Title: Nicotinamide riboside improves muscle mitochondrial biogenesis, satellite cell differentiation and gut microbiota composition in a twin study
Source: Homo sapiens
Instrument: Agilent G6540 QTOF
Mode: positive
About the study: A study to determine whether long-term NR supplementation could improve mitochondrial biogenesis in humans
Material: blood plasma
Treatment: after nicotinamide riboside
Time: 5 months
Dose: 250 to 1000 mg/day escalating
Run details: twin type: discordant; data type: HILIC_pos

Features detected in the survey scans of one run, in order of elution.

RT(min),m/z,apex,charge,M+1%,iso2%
3.36,401.265,1.2e3,-,-,-
3.36,1299.380,1.1e3,-,-,-
3.36,1466.300,1.0e3,-,-,-
3.36,798.609,9.9e2,-,-,-
3.36,1217.418,9.6e2,-,-,-
3.36,1049.495,7.5e2,-,-,-
3.36,965.534,6.3e2,-,-,-
3.36,1132.948,5.3e2,-,-,-
3.36,679.439,4.8e2,-,-,-
3.36,1136.450,4.8e2,-,-,-
3.36,430.297,4.3e2,-,-,-
3.37,156.042,2.1e3,-,-,-
3.37,196.074,1.8e3,-,-,-
3.37,416.283,7.7e2,-,-,-
3.37,881.574,5.5e2,-,-,-
3.37,649.424,4.2e2,-,-,-
3.38,466.292,6.6e2,-,-,-
3.39,371.255,1.6e3,-,-,-
3.39,199.125,4.1e2,-,-,-
3.39,679.510,3.7e2,-,-,-
3.40,198.128,1.8e3,-,-,-
3.40,234.223,5.9e2,-,-,-
3.40,237.231,3.8e2,-,-,-
3.40,386.273,3.6e2,-,-,-
3.41,857.575,1.9e3,-,-,-
3.41,861.568,1.5e3,-,-,-
3.41,882.501,1.4e3,-,-,-
3.41,880.502,1.4e3,-,-,-
3.41,901.431,1.2e3,-,-,-
3.41,899.433,1.2e3,-,-,-
3.41,903.428,9.5e2,-,-,-
3.41,203.065,8.1e2,-,-,-
3.41,941.293,6.9e2,-,-,-
3.41,920.360,6.8e2,-,-,-
3.41,876.508,5.5e2,-,-,-
3.41,928.350,4.6e2,-,-,-
3.41,991.140,4.3e2,-,-,-
3.41,1233.869,4.2e2,-,-,-
3.41,213.148,4.1e2,-,-,-
3.41,960.227,4.0e2,-,-,-
3.42,1006.078,1.9e3,-,-,-
3.42,1010.072,1.9e3,-,-,-
3.42,817.713,1.8e3,-,-,-
3.42,350.327,1.6e3,1,16,-
3.42,288.289,1.5e3,-,-,-
3.42,840.639,1.5e3,-,-,-
3.42,859.573,1.5e3,-,-,-
3.42,838.643,1.4e3,-,-,-
3.42,1004.079,1.4e3,-,-,-
3.42,382.379,1.4e3,-,-,-
3.42,815.714,1.3e3,-,-,-
3.42,1012.071,1.2e3,-,-,-
3.42,412.620,1.1e3,-,-,-
3.42,922.360,1.0e3,-,-,-
3.42,966.217,1.0e3,-,-,-
3.42,924.358,9.3e2,-,-,-
3.42,878.502,9.1e2,-,-,-
3.42,945.287,9.1e2,-,-,-
3.42,821.709,8.7e2,-,-,-
3.42,943.290,7.9e2,-,-,-
3.42,784.278,7.9e2,-,-,-
3.42,968.215,7.4e2,-,-,-
3.42,395.353,7.3e2,-,-,-
3.42,905.426,7.2e2,-,-,-
3.42,926.356,6.9e2,-,-,-
3.42,706.354,6.5e2,-,-,-
3.42,227.170,6.3e2,-,-,-
3.42,962.222,6.0e2,-,-,-
3.42,947.283,5.5e2,-,-,-
3.42,981.153,5.4e2,-,-,-
3.42,638.412,5.4e2,-,-,-
3.42,1002.086,5.1e2,-,-,-
3.42,959.965,4.7e2,-,-,-
3.42,970.207,4.4e2,-,-,-
3.43,338.688,2.3e3,-,-,-
3.43,1008.077,2.2e3,-,-,-
3.43,334.693,1.9e3,-,-,-
3.43,264.756,1.8e3,-,-,-
3.43,486.553,1.8e3,-,-,-
3.43,484.556,1.6e3,-,-,-
3.43,410.623,1.6e3,-,-,-
3.43,562.484,1.2e3,-,-,-
3.43,488.550,1.1e3,-,-,-
3.43,636.415,1.1e3,-,-,-
3.43,408.625,1.0e3,-,-,-
3.43,364.340,1.0e3,-,-,-
3.43,55.990,9.5e2,-,-,-
3.43,708.351,8.8e2,-,-,-
3.43,964.219,7.9e2,-,-,-
3.43,983.152,7.8e2,-,-,-
3.43,782.286,7.5e2,-,-,-
3.43,712.343,7.2e2,-,-,-
3.43,266.752,6.7e2,-,-,-
3.43,987.149,6.6e2,-,-,-
3.43,391.287,6.6e2,-,-,-
3.43,425.365,6.3e2,-,-,-
3.43,786.282,5.4e2,-,-,-
3.43,992.103,4.2e2,-,-,-
3.43,363.312,4.2e2,-,-,-
3.43,91.966,3.8e2,-,-,-
